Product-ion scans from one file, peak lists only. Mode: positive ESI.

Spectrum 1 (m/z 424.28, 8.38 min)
>50%: 365.257 405.246 406.221 414.147 415.052
10-50%: 237.182 263.241 277.125 292.214 333.347 334.186 335.214 336.126 339.230 350.209 358.342 363.131 364.121 367.443 378.222 379.204 380.213 387.287 388.244 407.163 416.003
<10%: 369.438 392.214

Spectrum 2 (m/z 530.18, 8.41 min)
>50%: 511.256
10-50%: 347.272 349.206 365.261 367.234 398.333 409.225 410.334 414.382 416.319 439.148 469.237 470.192 485.312 512.301 513.342 519.953 520.689
<10%: 348.205 383.221 384.217 401.413 408.320 412.417 467.223 468.171 486.194 493.284

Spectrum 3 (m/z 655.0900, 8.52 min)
>50%: 636.368 637.328
10-50%: 507.416 508.289 509.274 522.780 525.245 526.258 538.634 539.353 541.358 542.258 580.266 581.322 589.443 593.451 594.369 596.229 608.853 610.042 611.955 623.329 635.510 638.233 639.435 645.392 646.010
<10%: 564.160

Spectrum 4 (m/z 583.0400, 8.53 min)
>50%: 564.242 565.298
10-50%: 420.226 421.360 435.399 436.243 437.306 451.252 454.320 455.170 463.284 467.371 468.421 484.381 493.282 509.013 521.245 522.258 523.227 525.201 537.433 538.450 539.292 553.155 566.196 573.071 574.145
<10%: 569.857

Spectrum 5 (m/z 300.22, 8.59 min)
>50%: 282.204 283.167
10-50%: 171.123 209.101 210.098 211.211 225.106 227.120 228.276 243.153 253.052 254.138 255.167 256.091 271.052 281.238 284.182 290.125 291.058 292.065 293.715
<10%: 169.160 187.192 212.184 229.180 240.238 272.183 292.803

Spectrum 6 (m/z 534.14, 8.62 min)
>50%: 191.055 192.082
10-50%: 362.142 362.803 365.219 387.251 414.122 467.691 515.259 516.327 524.146 525.146
<10%: 173.983 371.322 386.063 403.136 413.154 419.224 445.233 453.996 459.180 473.035 474.094 489.384 497.327 502.077 503.311 517.399

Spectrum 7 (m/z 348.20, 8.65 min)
>50%: 136.025 185.136 329.228 330.262
10-50%: 129.010 130.054 214.207 227.159 229.022 230.061 233.201 247.259 257.182 258.274 259.179 260.196 276.130 302.289 303.157 304.154 311.244 317.952 319.229 325.999 331.328 339.291 339.954 342.362

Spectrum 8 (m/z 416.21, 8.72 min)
>50%: 397.182 398.130
10-50%: 246.040 302.230 325.100 399.097 405.711
<10%: 224.071 235.109 253.215 284.179 285.221 286.149 287.228 288.320 301.258 303.241 304.268 326.196 327.202 355.329 356.369 371.432 379.335 381.252 385.166 400.102 408.362

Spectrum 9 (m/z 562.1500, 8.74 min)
>50%: 543.355 544.237
10-50%: 340.218 399.167 414.216 415.160 430.339 446.401 448.155 471.078 472.232 489.123 497.171 500.818 502.266 503.295 517.395 518.305 525.255 532.363 545.139 547.596 552.098 552.990
<10%: 379.348 400.308 433.255 546.294

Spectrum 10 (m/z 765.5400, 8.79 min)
>50%: 746.426 747.453
10-50%: 423.230 537.488 599.340 603.351 618.328 631.300 632.321 635.420 636.541 645.228 648.346 649.343 650.508 651.406 674.271 675.421 689.316 690.383 705.045 720.419 721.344 722.176 728.247 729.377 748.427 756.286

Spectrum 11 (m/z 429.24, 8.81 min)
>50%: 228.074 410.239 411.270 419.445 420.476
10-50%: 186.132 214.242 257.033 266.182 297.234 322.122 327.268 338.224 339.180 340.163 341.200 354.366 362.287 368.052 370.371 384.133 385.194 393.120 401.331 412.317
<10%: 328.069 329.270 392.275

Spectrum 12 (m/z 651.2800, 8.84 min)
>50%: 632.367 633.396
10-50%: 488.256 503.294 522.361 535.220 536.407 561.074 562.291 576.064 585.929 588.031 590.161 591.163 606.376 607.343 608.341 621.365 634.188 634.832 640.768 641.378 642.242
<10%: 504.341 520.515 532.136 550.095 619.412

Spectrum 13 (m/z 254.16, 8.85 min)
>50%: 194.152 195.114
10-50%: 237.283 247.997
<10%: 207.087 208.167 209.214 212.218 220.246 225.128 235.146 236.151

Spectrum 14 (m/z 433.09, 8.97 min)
>50%: 207.082 365.212 387.136 414.228 415.240 423.521
10-50%: 267.021 286.299 301.230 313.175 327.218 343.107 344.138 373.068 397.226 416.225 422.732
<10%: 244.227 272.187 287.290 302.180 304.265 317.249 325.066 372.131 389.415 396.301 403.194

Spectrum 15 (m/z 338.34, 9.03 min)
>50%: 319.248 320.231 321.245
10-50%: 159.143 173.212 191.230 192.190 217.253 248.091 249.104 257.060 272.089 277.171 278.098 291.006 292.327 293.273 294.164 301.338 326.197 327.259 330.363 332.401
<10%: 148.156 226.240 247.158 265.011 322.394

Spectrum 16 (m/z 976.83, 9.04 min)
>50%: 957.237 958.240 959.381
10-50%: 325.088 634.187 635.286 651.089 652.263 804.317 827.402 829.429 831.277 841.501 857.970 887.167 893.683 900.872 907.799 909.534 916.145 917.788 929.777 930.710 933.579 940.093 941.564 947.125 960.601

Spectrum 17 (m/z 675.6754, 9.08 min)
>50%: 658.368 659.282
10-50%: 425.461 434.342 472.279 477.408 514.296 515.332 516.198 529.252 530.242 531.307 543.375 548.334 557.234 563.314 596.261 603.127 613.613 617.181 632.327 633.365 634.386 640.451 641.432 655.217 660.319 668.514

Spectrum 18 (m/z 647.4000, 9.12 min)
>50%: 628.462 629.339
10-50%: 456.180 475.332 484.189 499.106 500.204 515.234 517.447 518.339 527.156 531.457 558.184 573.214 574.236 587.149 588.214 589.157 602.364 603.204 604.198 611.425 613.468 616.283 630.351 631.407 636.909 637.591

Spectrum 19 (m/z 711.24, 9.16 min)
>50%: 691.508 692.313 693.261 694.218
10-50%: 429.126 527.371 548.188 549.326 563.428 565.282 581.315 582.254 590.232 591.307 592.336 593.364 594.373 596.331 622.234 636.300 648.332 650.408 651.249 652.216 665.268 666.291 667.287 700.318

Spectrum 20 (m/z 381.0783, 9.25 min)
>50%: 202.251 362.307 371.998
10-50%: 290.121 291.125 321.187 323.001 335.207 336.108 363.238 364.283 371.097 372.957 373.864
<10%: 218.184 242.290 250.286 266.232 275.298 296.348 315.268 320.258 338.083 341.827 345.323 357.965 369.411 374.664

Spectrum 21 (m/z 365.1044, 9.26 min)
>50%: 203.169 305.130 347.143
10-50%: 306.179 356.195
<10%: 185.197 204.180 245.123 275.183 276.191 277.070 317.240 319.316 335.015 346.090 348.179 355.088 356.813

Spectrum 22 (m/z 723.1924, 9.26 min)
>50%: 704.339 705.385
10-50%: 380.128 381.111 575.274 576.226 577.266 591.349 593.399 594.277 595.344 602.229 603.229 606.311 607.268 608.397 609.349 632.025 633.116 663.240 678.286 679.372 687.301 688.248 693.377 706.298 713.232 713.918

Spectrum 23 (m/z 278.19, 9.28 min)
>50%: 259.136
10-50%: 187.092 213.176 260.178 271.953
<10%: 129.139 148.174 186.106 188.104 189.120 201.183 203.188 215.167 216.247 217.101 218.130 230.996 232.130 233.123 241.048 248.221 249.174 256.038 261.253 262.768 269.205 269.911 271.266

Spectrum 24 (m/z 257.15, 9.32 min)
>50%: 140.144
10-50%: 197.162 239.142 247.718
<10%: 175.870 196.215 211.239 212.192 213.134 229.148 238.141 240.173

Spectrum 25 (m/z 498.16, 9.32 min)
>50%: 479.202 480.192
10-50%: 335.037 336.053 351.219 365.213 366.136 369.185 377.100 378.129 382.185 383.207 384.177 404.871 422.795 432.217 437.260 438.221 439.448 440.657 453.325 454.258 461.776 467.309 475.951 481.255 487.677 489.664

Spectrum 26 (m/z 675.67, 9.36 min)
>50%: 656.360 657.347 658.240
10-50%: 407.240 466.934 488.210 512.240 527.138 528.318 542.341 543.397 545.400 546.344 559.375 560.392 562.250 585.435 593.953 602.042 614.090 615.222 616.515 630.304 631.553 632.523 644.354 659.224 665.499

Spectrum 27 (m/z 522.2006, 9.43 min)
>50%: 180.092
10-50%: 162.176 504.346
<10%: 179.126 350.388 365.311 375.037 432.030 437.497 456.712 462.236 464.366 477.222 478.176 485.985 487.227 492.469 503.366 505.256 511.698 512.607 513.606 514.750

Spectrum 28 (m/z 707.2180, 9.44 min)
>50%: 533.136 686.343 687.440
10-50%: 362.139 363.099 525.417 533.893 540.185 543.211 556.325 557.137 558.089 559.319 572.441 585.330 588.376 590.474 612.769 630.732 645.385 658.178 660.465 668.376 676.638 685.411 688.381 694.513 695.524

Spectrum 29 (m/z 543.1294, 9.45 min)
>50%: 373.369 454.282 524.332 525.288 533.483
10-50%: 363.342 367.290 371.438 372.308 381.169 396.113 411.260 422.310 423.180 428.395 429.187 469.546 470.436 483.053 498.319 499.359 500.276 507.299 512.050 514.618 526.245 532.774 534.472

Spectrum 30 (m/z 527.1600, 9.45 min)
>50%: 347.203 365.175 467.137
10-50%: 355.373 366.245 407.171 468.183 509.225 510.260
<10%: 185.030 203.174 305.283 348.319 408.257 437.073 482.196 483.212 508.451 517.098 517.812 518.620

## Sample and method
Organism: Bacillus
Acquired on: LTQ FT
Run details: method: nanoDESI LTQ FT; material: bacterial colony
Title: MS/MS networking guided analysis of molecule and gene cluster families - Figure 1
